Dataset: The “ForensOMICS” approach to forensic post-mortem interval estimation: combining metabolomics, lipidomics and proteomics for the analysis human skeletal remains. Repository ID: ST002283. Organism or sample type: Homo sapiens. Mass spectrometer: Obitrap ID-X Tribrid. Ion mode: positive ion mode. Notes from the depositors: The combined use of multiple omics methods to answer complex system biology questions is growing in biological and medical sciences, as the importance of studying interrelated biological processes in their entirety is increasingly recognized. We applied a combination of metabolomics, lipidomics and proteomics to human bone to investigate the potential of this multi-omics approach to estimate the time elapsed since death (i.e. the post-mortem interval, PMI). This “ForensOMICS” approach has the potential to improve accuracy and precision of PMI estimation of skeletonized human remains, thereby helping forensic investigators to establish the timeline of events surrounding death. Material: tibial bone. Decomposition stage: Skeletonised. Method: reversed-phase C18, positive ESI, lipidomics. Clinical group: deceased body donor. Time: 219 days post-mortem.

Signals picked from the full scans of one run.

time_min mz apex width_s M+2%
10.07 531.563 2.1e5 4 -
10.07 823.723 1.9e5 9 -
10.07 849.697 1.9e5 3 -
10.08 529.463 4.2e5 5 -
10.09 786.699 5.6e5 5 -
10.09 826.714 4.2e5 5 -
10.09 473.401 2.4e5 5 -
10.09 763.623 2.2e5 6 -
10.09 611.626 1.9e5 5 -
10.09 536.405 1.9e5 13 -
10.10 723.631 6.9e5 6 23
10.11 694.673 3.5e5 4 -
10.11 846.294 2.5e5 5 -
10.14 624.631 9.9e5 6 -
10.14 506.474 7.9e5 5 -
10.14 549.524 2.6e5 3 -
10.14 676.661 2.2e5 3 -
10.15 692.655 2.6e5 6 -
10.15 871.729 2.4e5 5 -
10.15 693.660 1.9e5 5 -
10.16 622.594 4.0e5 4 -
10.16 644.636 3.2e5 6 -
10.17 887.724 4.7e5 6 -
10.17 531.526 4.0e5 5 -
10.17 713.715 3.7e5 5 -
10.17 888.766 3.0e5 10 -
10.17 627.104 2.9e5 13 -
10.17 924.746 2.5e5 5 -
10.17 833.641 2.1e5 26 -
10.17 587.625 2.0e5 5 -
10.17 812.698 2.0e5 5 -
10.18 914.782 3.9e5 13 -
10.18 815.080 3.5e5 6 -
10.19 888.114 3.1e5 5 -
10.19 946.155 3.0e5 3 -
10.19 837.092 2.8e5 16 -
10.19 598.420 2.4e5 22 -
10.19 909.623 2.1e5 33 -
10.19 654.641 1.9e5 3 -
10.20 1030.807 8.6e5 5 40
10.20 865.598 4.2e5 4 -
10.20 580.431 4.2e5 5 -
10.20 688.623 4.1e5 4 -
10.20 1096.795 4.1e5 6 -
10.20 916.797 3.9e5 11 32
10.20 733.553 3.2e5 9 -
10.20 681.688 2.7e5 4 -
10.20 627.438 2.6e5 7 -
10.20 684.629 2.4e5 9 -
10.20 746.528 2.4e5 9 -
10.20 890.774 2.2e5 3 -
10.20 539.720 2.2e5 17 -
10.20 843.733 2.2e5 5 -
10.20 859.106 2.2e5 22 -
10.20 602.946 2.0e5 6 -
10.21 658.613 8.6e5 4 -
10.21 942.814 4.9e5 6 -
10.21 728.590 4.4e5 12 -
10.21 568.403 4.3e5 4 -
10.21 1184.844 3.8e5 5 -
10.21 710.668 3.7e5 3 -
10.21 629.504 3.1e5 7 -
10.21 1126.833 2.8e5 4 -
10.21 1053.772 2.8e5 10 -
10.21 673.531 2.3e5 7 -
10.21 685.632 2.2e5 6 -
10.21 509.701 2.2e5 11 -
10.21 569.071 2.1e5 5 -
10.21 908.774 2.1e5 6 -
10.21 641.779 2.0e5 3 -
10.21 1038.779 1.8e5 15 -
10.22 856.725 2.9e5 4 -
10.23 720.650 2.1e5 3 -
10.24 469.864 1.8e5 16 -
10.25 603.620 2.1e5 7 -
10.27 646.613 3.0e5 4 -
10.27 1008.311 2.6e5 5 94
10.27 583.747 1.9e5 6 -
10.31 771.598 4.1e5 5 -
10.31 1120.848 2.1e5 5 -
10.32 612.763 2.6e5 5 -
10.33 924.746 5.8e5 4 27
10.33 861.675 6.5e5 6 -
10.33 840.730 2.4e5 2 -
10.33 752.714 2.1e5 5 -
10.34 879.688 2.7e5 4 -
10.34 890.766 2.3e5 6 -
10.34 892.748 2.2e5 6 -
10.39 855.725 2.4e5 4 -
10.39 664.662 2.1e5 9 -
10.40 825.587 8.0e5 4 42
10.40 891.747 6.0e5 5 -
10.40 873.737 5.8e5 3 -
10.40 691.659 4.9e5 4 -
10.40 785.625 4.9e5 5 -
10.40 913.728 3.7e5 2 -
10.40 940.798 2.7e5 4 -
10.40 582.562 2.5e5 5 -
10.40 912.766 2.1e5 3 -
10.40 909.623 2.0e5 7 -
10.41 714.736 6.3e5 4 -
10.41 658.652 3.2e5 4 -
10.41 680.808 1.8e5 9 -
10.42 668.657 6.0e5 4 -
10.43 829.709 8.6e5 4 23
10.43 732.619 7.9e5 4 -
10.43 682.673 7.2e5 5 -
10.43 892.780 6.7e5 4 -
10.43 760.651 5.6e5 3 -
10.43 636.448 4.8e5 2 -
10.43 558.419 4.6e5 7 -
10.43 858.604 4.0e5 32 -
10.43 698.645 3.8e5 5 -
10.43 880.617 3.7e5 3 -
10.43 593.090 3.4e5 6 -
10.43 639.650 2.7e5 5 -
10.43 690.999 2.5e5 5 -
10.43 497.390 2.4e5 5 -
10.43 506.394 2.3e5 15 -
10.43 602.946 2.0e5 5 -
10.44 656.456 3.5e5 6 -
10.44 714.690 3.0e5 5 -
10.44 866.601 2.5e5 10 -
10.45 563.739 3.1e5 24 -
10.45 785.693 2.1e5 5 -
10.46 721.579 1.0e6 5 -
10.46 688.641 5.6e5 8 -
10.46 735.650 2.6e5 7 -
10.46 589.555 2.0e5 3 -
10.47 662.646 2.0e5 7 -
10.49 695.704 6.3e5 4 -
10.49 820.662 4.4e5 9 -
10.49 578.415 3.5e5 5 -
10.49 784.502 3.5e5 6 -
10.49 680.657 3.5e5 6 -
10.49 702.602 2.4e5 4 -
10.49 519.713 2.2e5 9 -
10.49 767.733 2.2e5 5 -
10.50 793.615 1.0e6 4 16
10.50 898.729 7.0e5 3 -
10.50 890.781 6.0e5 11 -
10.50 734.647 5.0e5 7 -
10.50 623.505 4.5e5 5 -
10.50 1096.795 4.4e5 7 -
10.50 848.692 4.2e5 4 -
10.50 832.762 3.9e5 4 -
10.50 923.639 3.6e5 11 -
10.50 679.567 3.6e5 5 -
10.50 853.672 3.6e5 3 -
10.50 1053.772 3.1e5 15 -
10.50 612.429 2.9e5 8 -
10.50 392.375 2.8e5 13 -
10.50 864.765 2.7e5 9 -
10.50 779.052 2.7e5 7 -
10.50 896.822 2.6e5 6 -
10.50 824.735 2.5e5 7 -
10.50 796.704 2.4e5 3 -
10.50 666.469 2.3e5 20 -
10.50 429.374 2.2e5 6 -
10.50 649.640 2.2e5 6 -
10.50 646.502 2.0e5 14 -
10.50 798.756 2.0e5 6 -
10.50 772.685 2.0e5 5 -
10.50 668.564 2.0e5 3 -
10.50 968.168 1.9e5 14 -
10.50 558.449 1.9e5 25 -
10.50 866.778 1.9e5 3 -
10.51 589.605 6.3e5 6 -
10.51 793.066 3.4e5 7 -
10.51 682.615 3.1e5 6 -
10.51 520.489 2.3e5 5 -
10.53 716.672 2.7e5 4 -
10.54 647.578 1.0e6 6 -
10.54 590.608 3.3e5 4 -
10.54 535.594 2.7e5 5 -
10.54 837.721 2.1e5 5 -
10.54 664.605 6.2e5 6 -
10.54 724.662 2.5e5 5 -
10.55 969.760 3.2e5 3 -
10.55 1134.863 2.7e5 5 -
10.55 811.710 2.2e5 6 -
10.55 921.753 1.9e5 10 -
10.56 938.738 7.6e5 6 23
10.56 918.812 7.5e5 15 -
10.56 573.609 7.1e5 6 -
10.56 891.785 4.3e5 9 -
10.56 945.833 3.8e5 13 -
10.56 766.730 3.7e5 10 -
10.56 886.762 3.4e5 3 -
10.56 1082.329 2.7e5 3 98
10.57 696.594 1.9e5 3 -
10.60 678.677 3.1e5 5 -
10.60 582.562 2.5e5 5 -
10.60 665.636 2.5e5 6 -
10.60 679.681 2.4e5 3 -
10.60 519.713 2.3e5 11 -
10.60 994.753 2.0e5 11 -
10.61 785.788 2.7e5 5 -
10.63 916.797 8.8e5 11 -
10.63 944.829 6.0e5 13 -
10.63 793.614 6.0e5 3 -
10.63 685.557 3.0e5 6 -
10.63 612.763 2.6e5 4 -
10.64 796.741 3.5e5 5 -
10.64 832.704 2.4e5 5 -
10.64 778.730 2.0e5 6 -
10.65 425.313 1.9e5 20 -
10.67 728.671 1.9e5 2 -
10.68 674.644 3.3e5 4 -
10.68 1053.839 3.2e5 5 -
10.68 698.592 2.7e5 5 -
10.68 839.668 2.6e5 6 -
10.68 683.615 1.9e5 6 -
10.69 817.612 6.9e5 4 -
10.71 696.688 9.6e5 5 -
10.71 795.630 8.9e5 4 -
10.71 870.760 6.2e5 5 -
10.71 1052.836 5.1e5 5 -
10.71 541.452 4.8e5 6 -
10.71 822.756 4.5e5 4 -
10.71 520.453 4.1e5 4 -
10.71 815.668 3.0e5 5 -
10.71 1185.850 2.7e5 10 -
10.71 805.574 1.9e5 23 -
10.71 905.535 1.9e5 5 -
10.72 780.746 4.9e5 5 -
10.72 900.778 2.6e5 4 -
10.72 859.106 2.1e5 4 -
10.72 642.114 1.9e5 14 -
10.73 726.699 2.7e5 3 -
10.74 664.662 9.3e5 6 -
10.74 536.406 1.9e5 16 -
10.74 890.763 1.0e6 6 -
10.74 646.652 2.9e5 6 -
10.74 829.709 2.1e5 4 -
10.75 688.641 6.3e5 5 17
10.75 686.644 1.9e5 5 -
10.78 888.766 2.5e5 19 -
10.80 914.783 2.7e5 11 -
10.80 383.333 2.6e5 4 -
10.81 942.814 3.1e5 15 -
10.81 808.608 2.4e5 4 -
10.81 674.644 2.3e5 5 -
10.82 766.731 2.3e5 5 -
10.83 651.792 2.0e5 8 -
10.83 680.808 1.9e5 10 -
10.84 894.809 3.4e5 9 -
10.84 525.045 2.1e5 5 -
10.84 531.389 1.9e5 6 -
10.84 968.169 1.9e5 20 -
10.85 884.776 4.3e5 6 -
10.85 1158.349 3.8e5 4 31
10.85 711.701 2.2e5 5 -
10.85 897.753 2.0e5 18 -
10.86 792.746 5.6e5 5 -
10.87 936.803 6.2e5 9 -
10.87 712.661 3.7e5 6 -
10.88 534.505 6.1e5 11 -
10.88 921.832 5.1e5 13 -
10.88 1156.348 2.8e5 5 -
10.88 839.703 2.2e5 9 -
10.88 695.150 2.1e5 8 -
10.88 568.443 1.9e5 11 -
10.88 575.415 1.8e5 6 -
10.89 716.553 6.6e5 6 -
10.90 892.797 8.0e5 12 -
10.90 715.547 6.1e5 5 -
10.90 947.848 4.6e5 8 -
10.90 908.772 3.7e5 10 -
10.90 711.649 2.2e5 5 -
10.90 923.768 1.9e5 12 -
10.90 674.504 1.9e5 11 -
10.91 920.828 8.1e5 13 -
10.93 881.119 1.9e5 10 -
10.94 946.844 5.9e5 11 -
10.94 710.647 3.8e5 7 -
10.95 740.715 4.3e5 4 -
10.95 864.766 3.6e5 3 -
10.95 535.508 2.8e5 9 -
10.95 794.760 2.6e5 3 -
10.95 666.678 2.6e5 6 -
10.95 710.704 2.4e5 4 -
10.95 835.621 2.1e5 13 -
10.95 511.441 1.9e5 20 -
10.96 890.782 6.0e5 15 -
10.96 945.832 3.5e5 11 -
10.96 820.720 3.1e5 3 -
10.96 917.801 3.1e5 11 -
10.96 636.667 2.3e5 4 -
10.96 868.760 2.1e5 5 -
10.97 686.592 2.1e5 5 -
10.97 896.792 1.9e5 6 -
10.99 678.678 5.1e5 5 -
10.99 813.725 2.5e5 5 -
10.99 944.829 5.0e5 10 -
10.99 766.693 2.1e5 10 -
11.01 738.663 2.1e5 9 -
11.02 519.713 2.0e5 9 -
11.03 696.577 1.9e5 5 -
11.05 778.673 9.4e5 5 18
11.05 780.746 4.1e5 5 -
11.06 549.064 3.2e5 7 -
11.06 1018.858 2.8e5 6 -
11.06 883.710 2.4e5 3 -
11.06 937.762 2.4e5 3 -
11.06 827.705 2.3e5 8 -
11.06 828.709 2.1e5 9 -
11.06 874.693 2.1e5 3 -
11.06 651.537 2.1e5 4 -
11.10 734.589 2.1e5 4 -
11.12 815.694 4.1e5 5 -
11.12 816.701 3.5e5 6 -
11.12 878.762 3.4e5 4 -
11.12 706.709 2.8e5 4 -
11.12 764.679 2.7e5 17 -
11.13 590.568 2.9e5 7 -
11.13 716.693 2.1e5 5 -
11.15 717.562 6.6e5 6 -
11.15 813.689 4.7e5 5 -
11.15 732.725 2.0e5 9 -
11.16 889.730 5.7e5 4 -
11.16 843.688 3.2e5 5 -
11.16 934.787 2.7e5 6 -
11.16 510.035 2.5e5 4 -
11.20 992.748 9.0e5 7 -
11.20 429.374 8.1e5 9 -
11.20 936.802 7.5e5 5 -
11.20 878.643 6.7e5 3 -
11.20 873.735 6.7e5 5 -
11.20 724.720 6.2e5 5 -
11.20 843.585 6.0e5 8 -
11.20 820.601 5.9e5 3 -
11.20 1008.742 5.7e5 3 -
11.20 1081.804 5.0e5 6 -
11.20 1052.769 4.7e5 7 -
11.20 788.611 4.7e5 3 -
11.20 791.595 4.6e5 3 -
11.20 1037.777 4.2e5 3 -
11.20 680.693 4.2e5 5 -
11.20 1184.848 4.0e5 3 -
11.20 532.386 3.7e5 3 -
11.20 760.580 3.7e5 3 -
11.20 673.496 3.7e5 7 -
11.20 908.770 3.5e5 3 -
11.20 822.575 3.4e5 7 -
11.20 470.352 3.4e5 6 -
11.20 965.720 3.3e5 6 -
11.20 922.670 3.1e5 4 -
11.20 480.427 2.9e5 3 -
11.20 554.394 2.9e5 7 -
11.20 636.782 2.9e5 6 -
11.20 712.660 2.9e5 8 -
11.20 790.694 2.9e5 8 -
11.20 660.518 2.8e5 8 -
11.20 367.338 2.7e5 5 -
11.20 656.533 2.7e5 7 -
11.20 598.087 2.6e5 10 -
11.20 704.545 2.4e5 6 -
11.20 835.623 2.4e5 5 -
11.20 554.464 2.4e5 7 -
11.20 673.531 2.3e5 16 -
11.20 542.427 2.2e5 4 -
11.20 909.624 2.2e5 6 -
11.20 578.749 2.2e5 4 -
11.20 586.453 2.2e5 5 -
11.20 379.363 2.1e5 16 -
11.20 827.601 1.9e5 8 -
11.20 646.502 1.8e5 5 -
11.20 754.731 1.8e5 3 -
11.20 843.727 1.8e5 7 -
11.21 861.675 6.7e5 5 -
11.21 858.743 6.6e5 9 -
11.21 858.604 4.9e5 6 -
11.21 1096.795 4.7e5 3 -
11.21 576.413 4.6e5 3 -
11.21 1140.821 4.5e5 3 -
11.21 519.044 4.2e5 5 -
11.21 744.586 3.7e5 5 -
11.21 620.439 3.4e5 7 -
11.21 620.579 2.9e5 6 -
11.21 864.627 2.9e5 3 -
11.21 922.815 2.7e5 7 -
11.21 572.465 2.7e5 6 -
11.21 651.124 2.6e5 3 -
11.21 815.080 2.5e5 3 -
11.21 866.781 2.4e5 6 -
11.21 752.679 2.2e5 7 -
11.21 903.710 2.2e5 5 -
11.21 749.697 2.2e5 5 -
11.21 487.362 2.1e5 20 -
11.21 780.708 2.1e5 7 -
11.21 804.607 2.0e5 28 -
11.21 931.638 1.8e5 7 -
11.22 714.678 6.5e5 5 -
11.22 966.793 2.1e5 5 -
11.23 686.646 2.2e5 5 -
11.24 897.732 2.6e5 9 -
11.24 859.747 2.3e5 6 -
11.26 710.646 7.3e5 5 -
11.26 906.755 2.4e5 6 -
